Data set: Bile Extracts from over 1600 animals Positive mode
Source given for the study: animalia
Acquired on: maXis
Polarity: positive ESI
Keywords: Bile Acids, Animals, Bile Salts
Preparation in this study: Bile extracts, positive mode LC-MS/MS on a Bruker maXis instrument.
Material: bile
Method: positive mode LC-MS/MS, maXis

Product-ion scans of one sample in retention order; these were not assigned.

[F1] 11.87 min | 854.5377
```text
(135.0131 73)
(146.9827 146)
(158.9654 166)
(226.9455 143)
(286.9736 62)
(600.5071 81)
(648.4655 158)
(649.4198 100)
(732.5188 63)
(732.5732 126)
(783.5374 99)
(850.6859 98)
(851.6242 111)
(851.6981 78)
(852.3625 147)
(852.5204 999)
(852.6877 343)
(854.5483 767)
```

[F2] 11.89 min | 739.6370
```text
(367.2434 123)
(397.3260 111)
(602.5732 68)
(647.5914 101)
(670.6119 393)
(671.6171 187)
(672.6205 200)
(673.6299 77)
(674.5978 45)
(707.6152 47)
(735.6632 49)
(736.5471 42)
(736.6006 108)
(736.6527 74)
(736.7249 59)
(737.5464 56)
(737.6000 69)
(739.6395 999)
```

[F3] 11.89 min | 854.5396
```text
(158.9577 63)
(226.9527 161)
(292.2543 72)
(599.4802 57)
(648.4753 226)
(719.5588 79)
(733.5047 58)
(733.5665 72)
(782.5478 60)
(783.5695 75)
(790.5256 69)
(850.6874 122)
(850.7965 56)
(851.6669 157)
(851.7555 65)
(852.5246 999)
(852.6901 482)
(854.5414 751)
```

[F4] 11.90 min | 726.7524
```text
(146.9840 65)
(178.0876 55)
(196.0997 92)
(226.9544 50)
(249.1429 75)
(484.4948 60)
(542.4449 62)
(542.5057 202)
(543.4943 103)
(666.4857 127)
(667.4768 76)
(685.3991 147)
(685.4541 149)
(686.4391 139)
(712.6534 63)
(723.6000 90)
(724.6408 70)
(726.7488 999)
```

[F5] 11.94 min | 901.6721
```text
(158.9585 74)
(226.9466 56)
(765.6319 74)
(767.6547 40)
(834.5764 59)
(834.6902 107)
(835.6281 38)
(835.7266 42)
(836.6583 175)
(836.7031 320)
(837.6700 84)
(837.7314 54)
(897.6667 49)
(898.7953 36)
(898.8580 46)
(899.6063 44)
(899.6626 133)
(901.6671 999)
```

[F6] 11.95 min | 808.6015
```text
(146.9853 201)
(184.0757 113)
(264.1271 123)
(625.5333 143)
(670.6035 228)
(671.6046 113)
(672.6224 999)
(673.6254 370)
(674.5915 69)
(674.6300 80)
(739.6542 88)
(740.6487 73)
(741.5735 66)
(776.5387 64)
(776.6022 74)
(777.5988 70)
(805.6759 96)
(806.6514 108)
```

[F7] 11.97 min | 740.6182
```text
(367.2417 49)
(369.2496 33)
(602.5745 27)
(647.5597 27)
(670.5098 30)
(670.6146 123)
(671.5599 46)
(671.6136 55)
(672.4222 49)
(672.6243 999)
(673.5007 44)
(673.6321 488)
(674.6425 106)
(737.5566 28)
(737.6146 76)
(737.6869 34)
(738.5490 46)
(738.6232 39)
```

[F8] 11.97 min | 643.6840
```text
(226.9476 13)
(264.2724 13)
(333.3249 15)
(333.4051 14)
(437.1963 18)
(437.2548 12)
(613.5859 34)
(613.6461 76)
(614.5765 15)
(614.6327 41)
(627.6414 18)
(640.3535 15)
(640.6190 23)
(640.7000 14)
(641.4697 14)
(641.5496 17)
(641.6802 83)
(643.6857 999)
```

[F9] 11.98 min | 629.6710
```text
(109.1021 19)
(218.9109 18)
(309.2844 18)
(335.3473 23)
(348.2955 19)
(352.4041 21)
(476.2751 18)
(495.2094 23)
(545.4829 19)
(571.5860 21)
(582.5516 18)
(613.6143 25)
(613.6606 24)
(614.5954 52)
(626.5814 33)
(627.5883 84)
(627.6533 103)
(629.6721 999)
```

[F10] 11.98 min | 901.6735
```text
(117.0945 50)
(146.9856 45)
(634.4490 63)
(651.4660 60)
(751.5679 43)
(834.5234 62)
(834.6447 80)
(834.7014 92)
(835.6063 62)
(835.6691 49)
(836.6653 185)
(836.7173 307)
(837.6968 95)
(897.7255 48)
(898.8965 43)
(899.5513 75)
(899.6573 274)
(901.6790 999)
```

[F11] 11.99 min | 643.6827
```text
(119.0749 8)
(305.2974 10)
(333.2450 8)
(333.3186 32)
(361.3452 8)
(611.6138 10)
(613.5829 27)
(613.6351 64)
(614.6516 30)
(622.5857 11)
(627.6327 13)
(628.6326 8)
(640.5969 9)
(641.5223 16)
(641.5810 25)
(641.6179 27)
(641.6692 68)
(643.6848 999)
```

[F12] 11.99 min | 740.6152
```text
(176.1496 22)
(367.2447 27)
(397.3292 39)
(670.5767 39)
(670.6218 83)
(671.6104 46)
(672.4231 31)
(672.4726 41)
(672.6219 999)
(673.4833 26)
(673.6294 452)
(674.5470 27)
(674.6329 103)
(709.7299 29)
(737.6095 60)
(738.5789 46)
(738.6286 51)
(738.7474 46)
```
